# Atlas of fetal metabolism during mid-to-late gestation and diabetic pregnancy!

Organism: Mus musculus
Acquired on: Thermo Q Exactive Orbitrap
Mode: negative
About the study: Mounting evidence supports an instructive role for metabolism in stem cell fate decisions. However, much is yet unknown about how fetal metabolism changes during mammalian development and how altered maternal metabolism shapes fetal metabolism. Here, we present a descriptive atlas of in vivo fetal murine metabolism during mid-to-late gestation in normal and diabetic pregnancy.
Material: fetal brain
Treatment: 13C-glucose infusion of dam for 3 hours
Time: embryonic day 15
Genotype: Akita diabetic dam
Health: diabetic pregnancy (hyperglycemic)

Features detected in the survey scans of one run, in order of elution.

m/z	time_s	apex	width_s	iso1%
182.0202	412	9.1e4	19	-
118.0445	412	8.4e4	15	-
431.1001	412	8.2e4	19	-
328.1224	412	7.9e4	12	-
241.9950	412	7.9e4	22	-
118.0534	412	7.6e4	18	-
413.1074	412	7.2e4	15	-
300.0832	412	7.1e4	15	-
270.1270	412	5.9e4	12	-
216.0487	412	5.5e4	28	-
375.0751	412	4.7e4	19	-
184.0797	412	3.9e4	22	-
118.0550	412	3.7e4	15	-
368.1217	412	3.6e4	15	-
210.9296	412	3.5e4	25	-
131.0441	412	3.4e4	22	-
229.0809	412	3.3e4	33	-
367.0457	415	2.4e5	15	-
375.1124	415	2.2e5	21	17
195.0789	415	2.0e5	18	-
310.0756	415	2.0e5	18	-
195.0210	415	1.9e5	9	-
443.1178	415	1.8e5	15	-
322.0924	415	1.7e5	15	-
299.0225	415	1.4e5	18	-
358.1328	415	1.3e5	12	-
149.0433	415	1.2e5	52	-
190.0299	415	1.1e5	24	-
405.1152	415	1.1e5	12	-
297.9701	415	8.6e4	12	-
429.1383	415	8.5e4	15	-
177.0383	415	7.6e4	25	-
376.9992	415	7.4e4	12	-
286.9758	415	6.3e4	21	-
144.0645	415	5.7e4	15	-
442.1184	415	5.6e4	28	-
317.0634	418	1.7e5	15	-
221.0506	418	1.5e5	24	-
521.0294	418	1.2e5	9	-
389.1189	418	1.1e5	30	-
282.0493	418	1.0e5	15	-
381.0693	418	1.0e5	22	-
282.0629	418	9.4e4	30	-
223.0481	418	5.8e4	15	-
304.1320	418	5.3e4	15	-
218.0408	418	5.3e4	15	-
314.0164	418	4.9e4	21	-
302.0706	418	4.7e4	12	-
221.0648	418	3.8e4	18	-
306.0980	418	3.0e4	18	-
334.0788	421	1.7e5	21	-
320.0630	421	1.5e5	33	-
369.1176	421	1.4e5	21	-
258.0270	421	1.2e5	27	-
91.0288	421	3.3e4	18	-
124.0267	424	1.5e5	21	-
999.1027	424	1.3e5	15	-
207.9877	424	8.0e4	27	-
881.1594	424	7.9e4	15	-
89.0416	424	7.2e4	9	-
159.0641	424	6.7e4	24	-
329.0967	424	5.1e4	15	-
347.0738	427	1.9e5	18	-
756.1496	427	1.2e5	21	-
231.0966	427	1.1e5	27	-
322.0803	427	1.1e5	21	-
751.0715	427	9.9e4	15	-
179.9951	427	9.2e4	42	-
249.0372	427	8.4e4	15	-
272.9979	427	6.8e4	21	-
78.9567	427	5.7e4	12	-
250.0182	430	2.5e5	21	-
226.0463	430	1.8e5	18	-
427.1228	430	1.6e5	24	-
198.0055	430	1.3e5	30	-
299.0990	430	1.2e5	24	-
81.9510	430	1.0e5	21	-
140.0167	430	1.0e5	27	-
152.9936	430	8.9e4	21	-
167.9951	430	8.0e4	21	-
272.0426	430	7.9e4	30	-
168.0410	430	7.4e4	24	-
253.0116	430	6.7e4	15	-
93.9707	430	6.6e4	24	-
254.0320	430	5.0e4	36	-
184.9325	430	4.3e4	80	-
755.1297	433	2.3e5	15	-
249.0623	433	2.1e5	21	-
133.0088	433	1.9e5	27	-
249.0066	433	1.9e5	18	-
248.9749	433	1.8e5	21	-
307.0782	433	1.6e5	27	-
366.1059	433	1.6e5	24	-
206.0284	433	1.4e5	58	-
880.1436	433	1.3e5	18	-
242.0492	433	1.3e5	52	-
302.0986	433	1.1e5	18	-
315.0478	433	1.1e5	27	-
106.9787	433	1.0e5	24	-
436.1553	433	1.0e5	18	-
632.1122	433	9.2e4	12	-
438.1457	433	7.8e4	24	-
187.0702	433	7.1e4	36	-
128.0055	433	5.9e4	24	-
149.9845	433	5.7e4	21	-
318.1555	433	5.2e4	15	-
309.0849	433	5.2e4	24	-
370.1120	433	4.8e4	27	-
334.0427	433	4.7e4	27	-
232.0804	433	4.0e4	15	-
460.1061	433	3.2e4	21	-
267.0273	436	2.5e5	30	-
380.0884	436	2.1e5	18	-
373.1225	436	1.5e5	27	-
313.1325	436	1.4e5	33	-
637.1917	436	1.2e5	15	-
262.0548	436	1.1e5	30	-
395.0769	436	9.9e4	21	-
130.9965	436	6.7e4	39	-
88.0276	436	5.1e4	30	-
91.0292	436	5.1e4	27	-
423.0926	436	5.1e4	18	-
91.2423	436	5.0e4	21	-
182.0639	436	4.9e4	30	-
471.0665	439	2.6e5	24	-
174.9605	439	2.2e5	12	-
145.0781	439	2.1e5	15	-
402.1613	439	1.9e5	18	-
175.0290	439	1.9e5	28	-
277.0566	439	1.8e5	21	-
142.9964	439	1.8e5	21	-
130.0447	439	1.5e5	19	-
130.0758	439	1.5e5	12	-
761.1845	439	1.2e5	15	-
112.9858	439	1.1e5	24	-
886.1971	439	8.7e4	12	-
175.0084	439	7.8e4	31	-
767.2393	439	7.2e4	16	-
181.0609	439	6.1e4	25	-
178.0700	439	6.0e4	64	-
249.0713	439	5.4e4	24	-
173.0433	439	5.3e4	57	-
278.9963	439	5.0e4	19	-
266.0796	439	4.5e4	15	-
87.0068	442	2.6e5	21	-
92.0325	442	2.3e5	42	-
145.0538	442	2.1e5	22	-
131.0570	442	2.1e5	18	-
254.0133	442	2.0e5	30	-
241.0097	442	1.9e5	31	-
99.0068	442	1.8e5	24	-
131.0329	442	1.8e5	39	-
369.0912	442	1.6e5	21	-
152.0420	442	1.4e5	25	-
88.0412	442	1.3e5	21	-
311.0598	442	1.3e5	30	-
299.0294	442	1.0e5	24	-
341.1474	442	7.9e4	25	-
353.0931	442	7.6e4	16	-
123.0465	442	7.4e4	30	-
83.0120	442	7.4e4	42	-
323.0703	442	6.8e4	13	-
392.1980	442	6.7e4	13	-
89.0355	442	6.2e4	21	-
375.0352	442	6.0e4	27	-
305.0607	442	5.8e4	13	-
324.0846	442	5.7e4	15	-
329.1215	442	5.3e4	55	-
369.0644	442	4.6e4	21	-
337.0863	445	2.5e5	19	-
793.1657	445	2.2e5	19	37
361.0896	445	2.0e5	25	-
358.0437	445	1.9e5	19	-
316.1434	445	1.9e5	19	-
319.0760	445	1.8e5	19	-
125.0158	445	1.7e5	25	-
185.0741	445	1.7e5	36	-
276.1292	445	1.7e5	19	-
228.0792	445	1.5e5	22	-
116.0332	445	1.4e5	30	-
118.0390	445	1.2e5	36	-
288.0737	445	1.2e5	19	-
365.0333	445	1.1e5	31	-
73.5673	445	1.1e5	15	-
182.9350	445	1.0e5	135	-
202.0701	445	9.7e4	27	-
125.0335	445	9.2e4	22	-
446.0938	445	7.5e4	16	-
236.0027	445	7.5e4	25	-
276.0833	445	7.5e4	30	-
167.0636	445	7.1e4	33	-
412.1064	445	6.6e4	21	-
319.0452	445	5.7e4	28	-
253.0545	445	5.5e4	33	-
125.0120	445	5.4e4	24	-
173.9898	445	4.9e4	28	-
436.1094	445	4.8e4	30	-
311.1074	448	2.5e5	22	-
167.0414	448	1.3e5	25	-
88.0482	448	1.3e5	19	-
391.0998	448	1.1e5	22	-
253.0002	448	1.0e5	28	-
331.1426	448	1.0e5	22	-
130.0771	448	9.5e4	16	-
175.0111	448	9.4e4	27	-
242.0957	448	9.0e4	25	-
808.1647	448	7.8e4	16	-
95.0119	448	6.7e4	33	-
328.1323	448	5.5e4	13	-
95.0231	448	5.2e4	19	-
413.1532	448	5.1e4	16	-
145.0797	451	2.3e5	19	-
378.0696	451	1.1e5	25	-
382.1008	451	1.1e5	52	-
174.9915	451	1.1e5	21	-
321.1279	451	9.9e4	21	-
292.0564	451	9.4e4	28	-
272.1063	451	8.1e4	28	-
382.1190	451	7.5e4	18	-
442.1170	451	7.4e4	19	-
175.0397	451	6.9e4	25	-
471.1012	454	2.2e5	18	-
350.0463	454	1.8e5	28	-
417.0918	454	1.4e5	21	-
394.0961	454	1.3e5	18	-
667.1537	454	1.1e5	12	-
383.0438	454	1.1e5	39	-
365.1326	454	1.0e5	24	-
103.9969	454	9.9e4	264	-
418.1105	454	8.7e4	12	-
145.0358	454	7.8e4	22	-
399.0925	454	6.2e4	21	-
299.1167	454	5.1e4	21	-
145.0719	454	4.8e4	25	-
417.1265	454	4.3e4	12	-
353.0701	454	3.8e4	24	-
468.1085	457	1.6e5	15	-
188.1018	457	1.5e5	21	-
196.0266	457	1.2e5	27	-
433.0533	457	1.2e5	18	-
145.0487	457	1.0e5	54	-
221.0748	457	8.6e4	21	-
478.0834	457	8.4e4	21	-
553.1505	457	6.5e4	12	-
523.1406	457	4.1e4	12	-
286.0274	460	1.2e5	21	-
580.1629	460	9.4e4	12	-
594.1775	460	6.7e4	12	-
390.0775	460	6.2e4	15	-
276.1084	460	4.8e4	17	-
401.0541	460	4.8e4	31	-
184.9867	460	3.8e4	220	-
263.0072	463	2.2e5	21	-
264.1070	463	2.0e5	24	-
579.1434	463	1.9e5	18	-
322.0756	463	1.8e5	15	-
326.1065	463	1.7e5	24	27
286.1867	463	1.7e5	12	-
308.0397	463	1.6e5	21	-
338.0704	463	1.6e5	27	32
146.0906	463	1.5e5	24	-
290.0605	463	1.4e5	24	-
286.0367	463	1.3e5	15	-
130.0398	463	1.3e5	24	-
286.0921	463	1.2e5	24	-
130.9988	463	1.2e5	21	-
339.0606	463	7.7e4	24	-
576.1341	463	7.4e4	15	-
285.9890	463	7.1e4	14	-
293.0403	463	5.8e4	20	-
455.0913	463	5.7e4	24	-
595.1047	463	5.6e4	12	-
324.0916	463	5.4e4	15	-
292.1309	463	5.3e4	17	-
497.1441	463	4.4e4	15	-
247.0551	463	4.2e4	27	-
268.0111	466	1.4e5	24	-
146.0325	466	1.4e5	27	-
71.5146	466	1.4e5	24	-
297.0377	466	1.4e5	27	-
501.1122	466	1.2e5	17	-
594.1367	466	1.2e5	17	-
286.9991	466	1.1e5	21	-
444.1685	466	1.1e5	21	-
337.0751	466	9.6e4	24	-
302.0524	466	8.7e4	21	-
136.0052	466	6.8e4	27	-
302.0968	466	4.0e4	18	-
308.0963	469	2.4e5	17	18
313.1261	469	1.4e5	27	-
96.9566	469	1.2e5	12	-
756.1879	469	1.2e5	17	-
204.0493	469	1.2e5	20	-
146.0177	469	1.0e5	20	-
286.1035	469	1.0e5	18	-
328.1254	469	9.1e4	20	-
684.1773	469	8.5e4	12	-
96.9639	469	8.3e4	15	-
286.0318	469	8.1e4	21	-
200.0544	469	6.3e4	24	-
96.9625	469	5.6e4	24	-
291.0811	469	5.5e4	12	-
282.0267	469	5.2e4	24	-
218.0285	469	5.0e4	20	-
99.0432	469	4.9e4	33	-
144.0646	469	4.6e4	30	-
170.0440	469	4.4e4	24	-
762.2084	469	4.3e4	18	-
143.0693	469	4.1e4	76	-
251.0501	469	3.7e4	20	-
165.9918	469	3.0e4	14	-
147.0412	472	2.6e5	21	-
168.0258	472	2.4e5	27	17
152.0000	472	2.3e5	23	-
475.1426	472	1.9e5	20	-
146.0347	472	1.7e5	20	-
286.0218	472	1.7e5	17	-
244.0143	472	1.6e5	18	-
652.1872	472	1.4e5	15	-
361.0989	472	1.3e5	18	-
145.9974	472	1.2e5	15	-
244.0960	472	1.1e5	24	-
96.9705	472	8.5e4	18	-
271.0584	472	8.3e4	24	-
180.9499	472	7.1e4	27	-
337.1256	472	6.4e4	21	-
472.1323	472	6.3e4	20	-
454.1233	472	5.3e4	17	-
96.9927	472	4.7e4	24	-
281.0590	472	3.0e4	14	-
148.0587	472	2.9e4	30	-
186.1116	472	2.6e4	68	-
228.0621	475	2.2e5	21	-
95.9599	475	2.2e5	24	-
476.1611	475	1.5e5	18	32
350.0702	475	1.4e5	27	-
150.0573	475	1.4e5	18	-
98.9719	475	1.2e5	24	-
226.0464	475	1.2e5	21	-
196.0130	475	1.0e5	18	-
154.0251	475	1.0e5	24	-
247.0912	475	8.8e4	24	-
245.0545	475	8.1e4	18	-
548.1862	475	7.7e4	15	-
799.2396	475	7.1e4	15	-
544.1631	475	6.5e4	18	-
287.0989	475	6.1e4	18	-
349.1175	475	5.3e4	24	-
214.0802	475	5.0e4	24	-
357.1310	475	4.6e4	24	-
393.0345	475	4.4e4	18	-
637.1882	475	4.3e4	12	-
148.0142	475	4.3e4	20	-
102.0628	475	4.0e4	65	-
209.0675	475	3.8e4	15	-
123.9001	475	3.3e4	50	-
316.0816	475	3.2e4	15	-
146.0306	478	2.1e5	21	-
96.9779	478	1.9e5	21	-
244.0986	478	1.8e5	21	-
659.2261	478	1.6e5	15	45
146.0671	478	1.4e5	21	-
263.1228	478	9.4e4	21	-
242.0778	478	8.9e4	18	-
96.9593	478	8.6e4	18	-
315.0785	478	8.2e4	27	-
244.0196	478	8.0e4	24	-
351.0910	478	7.8e4	27	-
135.0378	478	7.6e4	18	-
294.0492	478	7.6e4	15	-
174.0045	478	7.1e4	27	-
695.2388	478	7.1e4	15	-
512.1734	478	6.4e4	18	-
155.0635	478	6.0e4	79	-
145.9953	478	6.0e4	30	-
842.2903	478	5.4e4	12	-
250.0911	478	4.9e4	18	-
182.0830	478	4.5e4	15	-
72.0073	478	4.4e4	27	-
96.9812	478	4.3e4	12	-
167.0329	478	4.3e4	18	-
266.0394	478	4.1e4	30	-
418.0992	478	3.9e4	24	-
174.2213	478	3.6e4	18	-
283.1029	478	3.5e4	15	-
423.0272	478	3.2e4	21	-
138.9781	478	2.8e4	12	-
146.0510	481	2.6e5	24	-
174.0211	481	2.5e5	12	-
174.0664	481	2.3e5	24	-
174.0990	481	2.0e5	21	-
174.0538	481	1.7e5	24	-
343.1247	481	1.7e5	18	-
174.0075	481	1.7e5	24	-
132.0107	481	1.4e5	15	-
343.0883	481	1.3e5	18	-
174.0593	481	1.2e5	18	-
146.0526	481	1.2e5	27	-
308.0601	481	7.2e4	48	-
175.0156	481	5.6e4	18	-
